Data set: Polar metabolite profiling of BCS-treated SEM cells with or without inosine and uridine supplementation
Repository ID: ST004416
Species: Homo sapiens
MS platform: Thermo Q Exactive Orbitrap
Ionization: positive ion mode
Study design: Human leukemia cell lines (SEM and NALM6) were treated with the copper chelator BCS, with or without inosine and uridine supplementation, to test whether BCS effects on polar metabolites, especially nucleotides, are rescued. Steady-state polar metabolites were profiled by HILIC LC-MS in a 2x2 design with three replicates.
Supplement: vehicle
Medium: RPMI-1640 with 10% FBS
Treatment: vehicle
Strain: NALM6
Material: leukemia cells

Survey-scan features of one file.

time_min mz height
0.25 253.104 3.2e6
0.29 269.099 1.8e7
0.43 274.274 1.0e6
0.95 85.076 1.6e6
1.31 85.076 1.6e6
1.83 617.733 1.7e6
1.84 698.457 2.4e6
1.84 534.357 1.4e6
1.84 788.541 1.4e6
1.84 836.543 1.3e6
1.84 574.376 1.3e6
1.84 836.613 1.1e6
1.86 808.583 4.4e6
1.86 84.620 1.7e6
1.86 490.330 1.7e6
1.86 895.570 1.6e6
1.86 627.534 1.5e6
1.86 544.692 1.5e6
1.86 749.976 1.1e6
1.88 785.504 7.1e6
1.88 697.452 7.1e6
1.88 807.517 6.2e6
1.88 391.284 5.2e6
1.88 812.614 4.1e6
1.88 851.542 3.5e6
1.88 573.708 2.9e6
1.88 588.383 2.8e6
1.88 874.570 2.8e6
1.88 559.032 2.6e6
1.88 904.589 2.3e6
1.88 794.604 2.1e6
1.88 834.600 1.8e6
1.88 733.484 1.6e6
1.88 512.343 1.5e6
1.88 832.587 1.4e6
1.88 632.743 1.2e6
1.88 84.285 1.1e6
1.88 446.304 1.1e6
1.90 760.583 7.4e7
1.90 732.553 4.0e7
1.90 786.599 3.9e7
1.90 758.567 2.3e7
1.90 784.583 9.6e6
1.90 763.491 8.1e6
1.90 741.478 7.9e6
1.90 719.465 6.8e6
1.90 810.599 6.3e6
1.90 782.567 5.8e6
1.90 829.530 4.5e6
1.90 706.537 4.5e6
1.90 653.426 3.9e6
1.90 768.588 3.0e6
1.90 631.413 2.6e6
1.90 770.603 2.4e6
1.90 745.593 2.1e6
1.90 735.460 2.1e6
1.90 81.394 2.1e6
1.90 713.446 2.0e6
1.90 744.553 2.0e6
1.90 603.059 1.9e6
1.90 777.506 1.7e6
1.90 669.421 1.7e6
1.90 718.537 1.6e6
1.90 755.493 1.5e6
1.90 762.528 1.5e6
1.90 757.472 1.5e6
1.90 705.449 1.5e6
1.90 799.520 1.5e6
1.90 711.468 1.4e6
1.90 792.589 1.4e6
1.90 821.533 1.3e6
1.90 793.501 1.3e6
1.90 771.488 1.2e6
1.90 529.682 1.2e6
1.90 780.551 1.1e6
1.90 609.901 1.1e6
1.90 746.526 1.1e6
1.90 400.253 1.1e6
1.92 675.438 5.4e6
1.92 730.537 4.2e6
1.92 756.552 3.0e6
1.92 772.583 2.6e6
1.92 716.557 2.5e6
1.92 873.556 2.4e6
1.92 806.570 2.2e6
1.92 749.474 1.9e6
1.92 727.463 1.7e6
1.92 962.623 1.4e6
1.92 764.995 1.4e6
1.92 766.572 1.4e6
1.92 787.527 1.3e6
1.92 689.454 1.2e6
1.92 814.557 1.1e6
1.92 801.498 1.1e6
1.92 843.545 1.0e6
1.94 704.523 2.1e6
1.94 691.433 1.9e6
1.94 544.358 1.9e6
1.94 779.485 1.3e6
1.94 490.831 1.0e6
1.96 718.573 7.3e6
1.96 84.508 3.9e6
1.96 790.556 3.8e6
1.96 701.557 2.6e6
1.96 184.073 2.6e6
1.96 769.555 2.5e6
1.96 87.399 2.0e6
1.96 609.400 1.9e6
1.96 625.395 1.3e6
1.96 748.525 1.2e6
1.96 887.566 1.2e6
1.96 669.923 1.2e6
1.96 905.592 1.2e6
1.96 831.549 1.2e6
1.96 312.326 1.0e6
1.98 703.573 1.5e7
1.98 796.619 2.0e6
1.98 775.602 1.2e6
1.98 675.674 1.1e6
1.98 683.436 1.0e6
2.00 393.285 1.3e7
2.00 339.345 4.4e6
2.00 707.540 1.7e6
2.00 476.004 1.4e6
2.00 750.540 1.3e6
2.02 762.590 1.0e7
2.02 734.565 7.9e6
2.02 425.010 2.9e6
2.02 782.974 2.6e6
2.02 84.620 1.7e6
2.02 771.607 1.2e6
2.02 848.511 1.1e6
2.04 788.613 2.3e7
2.04 716.434 8.7e6
2.04 704.577 6.2e6
2.04 746.568 4.9e6
2.04 695.424 3.3e6
2.04 720.587 2.7e6
2.04 826.498 2.2e6
2.04 804.988 1.9e6
2.04 766.535 1.3e6
2.04 556.369 1.1e6
2.04 745.556 1.0e6
2.05 442.037 9.4e7
2.05 474.009 9.5e6
2.05 746.605 8.0e6
2.05 406.999 4.4e6
2.05 446.992 3.9e6
2.05 527.661 3.3e6
2.05 498.310 3.2e6
2.05 336.326 2.5e6
2.05 774.598 2.3e6
2.05 772.619 2.2e6
2.05 866.035 2.1e6
2.05 724.526 1.9e6
2.05 774.634 1.7e6
2.05 468.317 1.6e6
2.05 377.262 1.5e6
2.05 509.312 1.5e6
2.05 870.993 1.4e6
2.05 378.968 1.4e6
2.05 813.682 1.3e6
2.05 469.294 1.3e6
2.05 572.021 1.2e6
2.05 423.275 1.0e6
2.07 338.341 2.0e7
2.07 399.248 6.9e6
2.07 738.447 6.8e6
2.07 760.460 5.0e6
2.07 768.551 5.0e6
2.07 744.589 4.5e6
2.07 782.472 3.7e6
2.07 719.576 3.4e6
2.07 512.986 3.2e6
2.07 434.312 2.6e6
2.07 542.337 2.6e6
2.07 487.299 2.2e6
2.07 763.594 2.1e6
2.07 524.371 1.8e6
2.07 673.912 1.3e6
2.07 462.966 1.1e6
2.07 498.979 1.1e6
2.07 875.575 1.1e6
2.09 650.395 1.3e7
2.09 672.408 1.2e7
2.09 694.420 1.1e7
2.09 736.432 9.3e6
2.09 824.484 4.3e6
2.09 443.272 4.1e6
2.09 696.436 3.6e6
2.09 868.509 2.6e6
2.09 804.486 2.3e6
2.09 483.635 2.3e6
2.09 740.463 2.2e6
2.09 81.394 1.7e6
2.09 814.629 1.7e6
2.09 379.248 1.6e6
2.09 752.556 1.5e6
2.09 784.489 1.4e6
2.09 912.536 1.4e6
2.11 780.457 6.2e6
2.11 376.259 5.9e6
2.11 693.408 4.3e6
2.11 352.320 2.1e6
2.11 465.787 1.6e6
2.13 628.381 1.2e7
2.13 606.871 6.7e6
2.13 673.410 3.4e6
2.13 471.072 2.3e6
2.13 518.819 1.5e6
2.13 783.475 1.4e6
2.13 354.336 1.2e6
2.13 695.925 1.1e6
2.13 586.362 1.1e6
2.15 557.011 1.8e6
2.15 85.076 1.1e6
2.17 421.259 5.4e6
2.17 160.043 4.3e6
2.17 498.645 2.5e6
2.17 355.219 2.4e6
2.17 468.959 1.5e6
2.17 541.333 1.1e6
2.19 226.180 3.4e7
2.19 244.190 2.0e7
2.19 608.385 6.3e6
2.19 335.105 5.6e6
2.19 377.233 5.0e6
2.19 607.373 2.5e6
2.19 176.071 2.0e6
2.19 496.339 1.7e6
2.19 357.235 1.7e6
2.19 563.346 1.5e6
2.19 368.719 1.4e6
2.19 571.687 1.4e6
2.19 208.170 1.3e6
2.19 327.008 1.3e6
2.19 180.175 1.3e6
2.19 384.295 1.2e6
2.21 465.285 3.2e6
2.21 198.185 1.9e6
2.21 557.346 1.8e6
2.21 329.005 1.3e6
2.21 346.706 1.2e6
2.23 584.356 9.0e6
2.23 399.748 2.1e6
2.23 496.304 1.9e6
2.23 309.227 1.9e6
2.23 390.733 1.1e6
2.25 604.354 1.5e7
2.25 648.379 1.5e7
2.25 692.405 1.2e7
2.25 606.370 1.1e7
2.25 212.164 1.0e7
2.25 628.883 7.8e6
2.25 562.343 7.4e6
2.25 540.330 5.0e6
2.25 652.411 4.8e6
2.25 230.175 3.9e6
2.25 518.318 3.1e6
2.25 401.262 1.5e6
2.27 520.333 7.3e6
2.27 564.358 6.6e6
2.27 149.060 2.6e6
2.27 163.075 1.4e6
2.27 250.064 1.3e6
2.27 343.295 1.3e6
2.27 474.291 1.2e6
2.27 295.211 1.1e6
2.28 228.196 1.3e7
2.28 560.327 1.3e7
2.28 516.302 1.0e7
2.28 476.306 6.8e6
2.28 432.280 5.7e6
2.28 251.185 2.6e6
2.28 216.196 2.0e6
2.28 216.159 1.9e6
2.28 609.387 1.5e6
2.28 240.162 1.5e6
2.30 241.170 7.0e6
2.30 472.275 6.8e6
2.30 198.149 6.2e6
2.30 388.254 5.1e6
2.30 344.227 3.5e6
2.30 428.249 3.1e6
2.30 242.174 2.3e6
2.30 214.180 1.8e6
2.30 236.049 1.4e6
2.30 258.170 1.1e6
2.30 193.159 1.1e6
2.32 470.068 1.2e7
2.32 260.185 1.1e6
2.32 472.063 1.1e6
2.38 300.201 2.8e6
2.40 239.066 3.7e6
2.40 283.175 1.7e6
2.42 192.059 2.0e6
2.42 184.133 1.4e6
2.42 354.075 1.2e6
2.44 239.149 1.0e7
2.44 256.175 2.3e6
2.44 252.080 1.7e6
2.46 282.090 1.7e6
2.50 192.160 1.1e6
2.55 195.123 9.5e6
2.59 170.118 3.8e6
2.59 114.091 3.1e6
2.61 142.123 1.1e6
2.61 188.128 1.1e6
2.63 167.082 2.7e6
2.63 192.069 1.1e6
2.73 151.097 5.4e6
2.73 168.123 1.2e6
2.76 298.096 6.5e6
2.78 170.045 1.0e6
2.82 246.170 1.4e6
2.84 85.076 2.1e6
2.96 477.950 4.0e6
2.97 873.920 1.3e6
2.99 123.055 3.7e6
2.99 466.907 2.4e6
3.01 450.933 9.6e6
3.03 445.952 1.0e6
3.07 232.154 4.1e6
3.07 165.048 1.6e6
3.09 121.040 1.2e6
3.11 139.050 1.3e6
3.15 257.077 6.5e6
3.17 445.978 1.3e8
3.17 185.092 6.5e6
3.17 239.066 2.8e6
3.17 353.116 1.3e6
3.19 221.121 1.6e6
3.22 124.087 8.6e6
3.26 220.118 1.5e7
3.26 647.458 8.0e6
3.28 410.940 1.9e6
3.34 124.087 6.7e6
3.34 170.081 4.0e6
3.63 180.087 4.1e6
3.63 130.159 2.9e6
3.68 120.081 2.9e6
3.74 166.086 8.2e6
3.78 114.066 1.4e6
3.80 143.081 1.3e6
3.82 136.062 8.9e6
3.84 172.106 1.8e6
3.86 128.101 1.2e6
3.88 176.113 2.2e7
3.88 129.105 1.3e7
3.88 166.086 1.2e7
3.88 124.087 6.8e6
3.88 120.081 5.9e6
3.89 114.066 4.0e6
3.93 117.085 3.5e6
3.95 130.159 3.0e6
3.97 289.055 4.3e6
3.99 175.110 2.0e6
4.01 114.066 3.3e6
4.07 124.087 1.6e6
4.12 130.159 3.2e6
4.20 812.977 1.7e6
4.26 415.008 3.7e7
4.26 417.004 2.8e6
4.28 139.119 8.5e6
4.30 124.087 3.0e6
4.32 204.123 1.1e6
4.34 416.000 1.7e7
4.34 132.102 1.6e7
4.35 414.005 2.1e8
4.35 809.977 2.4e7
4.39 139.119 1.2e7
4.39 86.096 4.9e6
4.43 378.968 2.4e6
4.45 810.980 8.4e6
4.45 148.060 1.3e6
4.47 173.092 1.1e6
4.49 124.087 2.6e6
4.53 202.071 1.9e6
4.55 414.034 1.3e6
4.57 86.096 5.5e6
4.57 187.180 3.0e6
4.60 132.102 1.9e7
4.60 139.119 1.1e7
4.62 92.110 2.5e6
4.62 413.983 2.3e6
4.62 192.087 2.0e6
4.64 129.105 1.7e6
4.72 86.096 8.8e6
4.72 124.087 2.1e6
4.74 132.102 3.2e7
4.74 139.119 1.9e7
4.80 132.102 4.2e7
4.80 139.119 2.4e7
4.80 86.096 1.4e7
4.80 92.110 6.2e6
4.81 118.086 6.5e7
4.81 156.072 3.8e6
4.81 119.090 3.7e6
4.81 138.048 1.3e6
4.81 138.116 1.2e6
